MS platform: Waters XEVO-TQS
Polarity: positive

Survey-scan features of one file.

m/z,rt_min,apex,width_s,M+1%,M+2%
824.462,17.16,1.0e7,28,-,-
337.127,17.16,1.0e7,57,-,-
336.935,17.16,9.5e6,70,-,-
336.871,17.16,9.4e6,66,-,-
824.142,17.16,9.3e6,28,-,-
824.206,17.16,9.2e6,25,-,-
363.945,17.16,8.9e6,79,-,-
346.024,17.21,1.8e7,79,-,-
345.960,17.21,1.6e7,70,-,-
345.768,17.21,1.6e7,79,-,-
346.216,17.21,1.4e7,76,-,-
824.398,17.21,1.1e7,25,-,-
824.334,17.21,9.9e6,32,-,-
824.526,17.21,9.8e6,28,-,-
824.590,17.21,9.3e6,25,-,-
824.078,17.21,9.1e6,25,-,-
274.914,17.27,1.6e7,108,-,-
274.978,17.27,1.5e7,104,-,-
274.786,17.27,1.5e7,98,-,-
346.152,17.27,1.4e7,73,-,-
274.594,17.27,1.3e7,108,-,-
337.063,17.27,1.2e7,54,-,-
275.170,17.32,1.5e7,104,-,-
346.280,17.32,1.4e7,60,-,-
275.298,17.32,9.7e6,111,-,-
336.743,17.32,9.2e6,60,-,-
275.042,17.37,1.6e7,108,-,-
346.088,17.37,1.6e7,82,-,-
274.658,17.37,1.5e7,101,-,-
345.832,17.37,1.4e7,89,-,-
345.576,17.37,1.1e7,73,-,-
274.530,17.37,1.0e7,104,-,-
345.512,17.37,9.8e6,76,-,-
274.850,17.42,1.6e7,98,-,-
345.640,17.42,1.4e7,73,-,-
275.234,17.42,1.4e7,111,-,-
336.999,17.42,1.0e7,60,-,-
311.525,17.48,1.0e7,164,-,-
364.137,17.48,9.4e6,73,-,-
364.073,17.48,9.1e6,89,-,-
